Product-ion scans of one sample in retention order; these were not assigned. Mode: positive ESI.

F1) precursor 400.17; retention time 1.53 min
113.0600,100
109.0651,99
159.0805,99
163.0751,90
187.0755,83
137.0596,83
175.0755,76
177.0910,75
213.0909,75
253.1220,72
203.1066,69
205.0855,69
187.1114,69
121.0650,65

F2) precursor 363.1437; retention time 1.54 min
317.1384,100
253.1221,81
225.1272,51
229.1219,47
271.1325,41
164.0834,33
159.0802,31
345.1330,29
109.0651,29
213.0913,28
59.0498,27
163.0752,26
243.1381,26
299.1268,26

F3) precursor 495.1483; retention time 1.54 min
495.1476,100
203.0524,35
333.0928,8
315.0838,2
185.0420,2
435.1256,1

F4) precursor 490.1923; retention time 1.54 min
293.1017,100
157.1010,96
155.0701,93
185.0959,70
142.0774,43
175.1121,32
203.1067,30
173.0962,28
201.0912,27
149.0959,26
105.0701,24
159.0803,24
213.0914,23
69.0342,20

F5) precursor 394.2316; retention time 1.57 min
394.2313,100
266.1837,29
377.2038,1

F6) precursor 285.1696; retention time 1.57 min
145.1011,100
87.0446,79
161.0961,69
135.1168,58
203.1432,52
185.1323,46
143.0855,37
231.1384,36
249.1485,36
221.1536,34
161.1325,33
93.0702,33
187.1483,30
163.1117,28

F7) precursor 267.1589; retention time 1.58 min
161.0960,100
145.1013,63
203.1427,60
267.1570,52
81.0704,42
133.1012,41
135.1167,41
185.1320,39
107.0857,39
93.0704,38
87.0447,37
105.0703,36
175.1483,36
143.0858,36

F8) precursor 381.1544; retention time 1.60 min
205.0862,100
271.1329,86
299.1272,71
255.1375,62
281.1178,60
213.0909,60
253.1228,60
191.0700,58
327.1223,51
155.0704,46
109.0651,46
287.0886,45
163.0752,43
185.0961,40

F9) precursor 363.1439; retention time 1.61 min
363.1422,100
345.1337,51
299.1295,45
271.1322,37
317.1381,36
163.0755,36
213.0910,36
301.1429,35
215.1067,35
253.1222,31
175.0754,30
327.1221,28
187.1117,28
281.1169,28

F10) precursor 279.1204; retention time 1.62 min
279.1198,100
149.0232,31
64.0974,22
204.0759,15
61.0113,13
64.0937,12
219.0563,4
114.0921,3
157.9997,3
187.1111,3
205.1230,3
218.9816,3
147.0810,3
124.9868,3

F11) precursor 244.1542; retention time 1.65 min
114.0915,100
85.0652,71
113.0599,41
132.1018,18

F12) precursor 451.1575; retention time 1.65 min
451.1530,100
407.1714,23
231.0997,20
389.1551,16
327.1573,7
345.1660,4
289.1392,4
185.0406,3
415.7965,3

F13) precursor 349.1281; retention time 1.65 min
191.0699,100
175.0750,80
121.0649,71
177.0544,69
193.0858,66
151.0752,57
161.0593,56
83.0495,56
149.0595,54
111.0442,51
179.0704,51
163.0748,50
243.1008,40
189.0542,40

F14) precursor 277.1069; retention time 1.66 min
97.0651,100
157.1011,91
185.0960,84
137.0597,80
69.0340,76
203.1065,65
231.1012,65
95.0494,64
153.0544,63
125.0597,58
213.0909,53
143.0856,53
145.1010,52
217.0858,50

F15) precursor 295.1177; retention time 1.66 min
203.1068,100
231.1015,91
175.1118,72
185.0961,60
157.1012,51
95.0495,48
137.0598,46
295.1183,40
161.0959,39
159.1168,37
213.0910,36
189.0909,36
187.1115,35
165.0912,34

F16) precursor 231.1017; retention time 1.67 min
185.0959,100
147.0803,77
157.1011,68
231.1014,60
203.1066,34
213.0909,33
161.0959,31
142.0777,31
175.1115,28
143.0855,26
171.0803,26
189.0908,18
105.0701,18
129.0699,18

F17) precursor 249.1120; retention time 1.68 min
135.1168,100
203.1066,86
185.0960,80
157.1011,74
249.1120,73
175.1117,65
231.1015,54
161.0962,43
105.0702,41
189.0910,37
97.0652,36
159.1168,32
119.0856,31
95.0496,28

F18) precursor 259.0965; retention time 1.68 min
185.0960,100
213.0909,86
121.0649,71
157.1011,54
231.1016,52
259.0960,38
175.1116,33
203.1064,32
241.0853,29
171.0805,29
161.0960,21
142.0775,21
143.0855,20
189.0909,19

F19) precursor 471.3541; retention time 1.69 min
114.0915,100
228.1592,81
227.1751,58
358.2699,51
245.1858,50
471.3536,46
209.1648,43
341.2426,42
453.3436,36
340.2591,30
322.2485,29
96.0812,21
454.3290,15
283.9792,14

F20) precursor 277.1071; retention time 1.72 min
97.0652,100
185.0959,83
157.1009,79
137.0596,76
203.1064,74
95.0495,74
231.1016,73
125.0599,64
69.0341,63
153.0548,53
111.0444,53
213.0911,51
161.0959,49
79.0549,45

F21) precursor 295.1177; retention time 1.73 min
203.1067,100
231.1017,75
175.1117,72
185.0959,46
157.1011,41
234.9888,36
187.1114,35
165.0909,33
137.0599,32
123.0443,32
161.0964,32
95.0497,31
295.1165,29
213.0915,28

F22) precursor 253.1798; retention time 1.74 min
205.1583,100
163.1479,99
159.1167,94
175.1481,88
133.1011,65
161.1325,64
157.1013,57
217.1581,53
105.0702,50
119.0856,42
199.1476,39
81.0702,35
187.1479,34
135.1167,33

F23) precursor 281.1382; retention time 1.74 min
109.0650,100
121.1013,68
121.0649,58
189.1274,58
131.0855,55
217.1221,53
147.0803,52
235.1326,48
281.1381,47
81.0703,39
159.0802,37
173.1324,36
151.1117,36
161.1323,33

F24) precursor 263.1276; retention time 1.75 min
187.1116,100
159.0803,71
161.0959,71
263.1273,68
131.0855,55
189.1273,55
199.1115,54
147.0802,41
175.0754,38
217.1220,33
109.0649,32
173.0961,29
185.0959,22
121.1013,21

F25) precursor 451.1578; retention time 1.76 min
433.1461,100
63.9929,61
319.1146,30
375.1420,23
434.1500,17
63.9893,11
389.1561,9
289.1413,7
271.1305,7
403.1336,6
393.2076,6
258.0363,4
74.1077,4
70.0116,4

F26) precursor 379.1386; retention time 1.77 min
113.0599,100
69.0341,51
201.0911,44
113.0236,43
145.1010,37
333.1326,35
243.1377,35
173.0961,34
203.0701,31
175.0752,21
163.0755,20
109.0651,19
203.1066,19
149.0959,19

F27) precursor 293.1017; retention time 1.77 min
155.0703,100
109.0650,54
137.0597,39
111.0444,37
123.0442,34
69.0341,31
97.0652,31
63.9424,27
95.0494,27
201.0908,26
114.0915,25
159.0804,22
163.0753,21
145.1015,21

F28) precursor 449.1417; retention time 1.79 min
431.1313,100
449.1399,70
432.1345,54
331.1147,37
387.1412,35
388.1456,18
433.1435,18
332.1173,11
189.0521,8
403.1336,8
333.1285,4
404.1417,3
333.0933,3
389.1489,3

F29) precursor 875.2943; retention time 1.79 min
449.1416,100
431.1314,31
387.1411,18
331.1146,15
450.1449,13
432.1329,4

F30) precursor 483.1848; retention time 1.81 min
483.1834,100
64.0789,7
259.1310,5
321.1299,5
203.0525,1
303.1201,1
185.0432,1
319.9422,1
60.0461,1
214.0254,1
83.8807,1

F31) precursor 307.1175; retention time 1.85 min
229.0857,100
201.0909,71
173.0959,56
185.0961,49
215.1065,38
157.1010,37
145.1008,36
183.0802,33
165.0543,28
95.0494,28
187.0751,25
261.1110,25
123.0437,24
159.0805,23

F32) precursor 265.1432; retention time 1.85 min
179.1064,100
177.0908,35
195.1014,24
165.0909,20
151.0752,20
180.1137,16
193.1221,15
139.0753,14
207.1376,12
219.1375,11
119.0855,8
161.0958,6
69.0704,6
147.0802,6

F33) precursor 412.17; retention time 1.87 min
215.1066,100
59.0498,98
213.0909,91
229.1222,76
189.0909,70
243.1015,68
219.1014,65
187.1115,53
83.0133,48
169.0494,48
139.0389,46
169.0860,40
83.0496,40
135.0805,38

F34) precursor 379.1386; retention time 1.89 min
139.0388,100
95.0495,73
203.0701,73
379.1385,60
215.1065,41
83.0132,41
137.0595,39
213.0911,36
269.1172,35
175.0751,32
315.1221,31
173.0959,31
109.0650,29
187.1118,28

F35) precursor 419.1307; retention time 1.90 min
419.1312,100
401.1206,60
402.1240,29
301.1045,22
357.1314,12
302.1089,6
373.1252,5
358.1344,3
401.1740,2
141.0157,2

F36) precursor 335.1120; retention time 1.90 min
243.1014,100
169.0646,59
199.1118,44
59.0498,42
215.0702,30
139.0389,30
215.1063,28
171.0803,28
271.0965,22
109.0650,21
159.0802,21
227.1060,19
147.0440,19
143.0853,19

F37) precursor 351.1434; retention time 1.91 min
147.0804,100
95.0495,100
351.1434,94
83.0496,78
181.0859,76
185.0962,72
137.0599,71
139.0388,66
187.1110,60
287.1261,60
121.0650,57
213.0906,56
215.1061,54
149.0962,54

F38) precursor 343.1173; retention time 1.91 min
343.1169,100
297.1120,89
269.1167,89
251.1062,82
255.1012,80
213.0912,76
227.1062,70
279.1008,67
237.0905,65
189.0910,64
69.0341,56
211.1112,54
185.0956,53
223.1110,52

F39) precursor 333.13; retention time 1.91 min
185.0956,100
241.1221,83
227.1064,82
213.0914,73
269.1168,73
287.1273,70
161.0960,70
95.0494,69
179.0703,67
333.1333,67
111.0443,65
187.1118,63
137.0595,62
83.0495,59

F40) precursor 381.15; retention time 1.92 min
139.0386,100
95.0491,84
137.0592,65
204.0727,61
140.0420,58
83.0130,52
203.0696,47
163.0750,45
216.1090,45
121.0649,44
109.0646,43
213.0907,41
96.0524,41
299.1265,41

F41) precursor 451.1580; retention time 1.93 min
451.1554,100
433.1439,47
319.1155,21
371.1484,7
389.1556,5
358.9727,5
376.3782,5
208.9663,4

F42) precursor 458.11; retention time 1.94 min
185.0417,100
337.0524,76
295.0569,63
174.9999,28
296.0610,23
458.1133,21
338.0556,21
186.0453,10
85.0289,7
176.0034,4
97.0285,3
193.0113,3

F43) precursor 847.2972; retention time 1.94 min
451.1567,100
419.1305,64
452.1581,12
433.1463,10
401.1185,8
420.1317,8
319.1142,7
301.1043,6

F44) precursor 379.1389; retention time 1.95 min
139.0388,100
203.0700,85
95.0494,83
379.1402,73
83.0133,56
269.1164,49
215.1064,41
213.0906,41
315.1219,39
137.0594,38
109.0650,35
201.0908,34
163.0751,34
83.0495,33

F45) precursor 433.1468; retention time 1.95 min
433.1429,100
389.1581,23
323.3109,4
242.9119,4

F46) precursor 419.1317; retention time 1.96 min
419.1312,100
64.0769,51
401.1220,34
301.1043,15
357.1308,9
180.1883,4
157.1331,3
159.1310,3
71.0905,3
55.9351,3

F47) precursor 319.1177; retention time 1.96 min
137.0597,100
165.0547,32
199.1115,23
227.1067,20
97.0653,19
177.0546,19
109.0651,18
209.0961,16
199.1326,15
81.0703,15
155.0701,15
127.0756,14
147.0440,13
217.0862,13

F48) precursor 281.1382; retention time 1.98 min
97.0651,100
235.1324,87
189.1272,84
109.0650,47
147.0802,44
217.1221,42
165.1274,37
171.1166,37
131.0854,28
159.0800,26
161.1324,26
173.1322,24
119.0855,24
193.1220,24

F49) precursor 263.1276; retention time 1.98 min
97.0651,100
131.0855,71
119.0492,64
109.0650,53
189.1271,46
147.0803,38
263.1278,34
217.1221,32
81.0703,30
121.0648,29
159.0802,28
69.0704,26
127.0753,25
161.1323,25

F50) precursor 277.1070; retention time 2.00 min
147.0804,100
185.0961,81
157.1012,56
193.0860,52
121.0650,51
97.0652,50
213.0909,46
79.0548,39
125.0599,38
107.0494,36
153.0547,36
135.0442,33
175.1118,32
203.1068,26

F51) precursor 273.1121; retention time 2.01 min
149.0597,100
273.1120,36
121.0650,33
199.1119,23
227.1066,21
185.0961,19
97.0652,16
95.0495,15
209.0960,14
181.1012,13
213.0907,10
157.1011,9
137.0598,9
143.0856,9

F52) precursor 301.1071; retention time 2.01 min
301.1076,100
143.0856,81
255.1016,74
227.1068,64
237.0909,60
209.0964,52
213.0906,49
131.0856,49
177.0546,47
199.1117,40
171.0806,40
185.0962,39
121.0649,38
109.0652,36

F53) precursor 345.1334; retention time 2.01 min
253.1226,100
299.1276,85
213.0911,80
281.1171,73
225.1277,56
175.0754,56
185.0960,56
187.0755,55
271.1334,53
159.0805,51
147.0803,49
239.1064,49
345.1333,48
211.1120,46

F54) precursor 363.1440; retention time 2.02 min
163.0753,100
253.1224,89
177.0910,70
149.0963,68
97.0652,68
213.0907,61
205.0860,60
191.0702,49
95.0497,46
105.0341,45
137.0600,44
225.1275,43
175.0760,41
235.1125,40

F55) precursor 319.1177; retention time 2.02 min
177.0546,100
217.0494,85
227.1069,57
171.0441,51
209.0961,39
125.0600,35
145.0650,33
149.0597,32
199.1117,30
97.0652,29
63.9977,27
133.0648,26
213.0908,26
189.0547,25

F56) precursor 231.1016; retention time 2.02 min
147.0804,100
185.0962,59
157.1012,43
231.1015,33
161.0961,25
213.0910,20
142.0777,20
171.0803,17
175.1116,16
143.0857,14
129.0699,13
203.1068,13
173.0597,12
133.1013,10

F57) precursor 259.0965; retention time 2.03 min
121.0650,100
213.0910,61
185.0963,52
157.1013,31
231.1015,20
241.0859,17
259.0967,16
167.0855,13
195.0801,11
143.0859,10
142.0782,10
129.0702,10
203.1072,9
187.1119,9

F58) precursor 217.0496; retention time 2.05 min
171.0441,100
117.0701,36
115.0545,19
145.0648,19
143.0493,19
161.0597,15
189.0546,13
157.1013,11
217.0498,10
105.0703,9
199.0391,9
133.0649,8
143.0855,8
172.0476,8

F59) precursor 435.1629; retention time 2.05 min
435.1596,100
391.1737,19
373.1655,9
215.1040,9
417.1485,6
355.1499,5
193.0465,4
373.1229,4
68.9683,4
96.9400,3
76.0204,3

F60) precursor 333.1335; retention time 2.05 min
211.1116,100
227.1067,73
225.1276,71
157.1015,67
174.1040,60
142.0777,54
159.0805,53
175.0749,51
197.0961,50
147.0806,48
269.1161,47
255.1023,45
193.1019,45
229.1217,43

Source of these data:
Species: Euphorbiaceae
Mass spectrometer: Q-Exactive Plus
Preparation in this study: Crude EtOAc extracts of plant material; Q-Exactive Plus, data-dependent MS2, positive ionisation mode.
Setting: New Caledonia
Method: Q-Exactive Plus, ddMS2, positive mode
Extract: ethyl acetate
Material: plant crude extract
Title: New Caledonian Euphorbiaceae part1
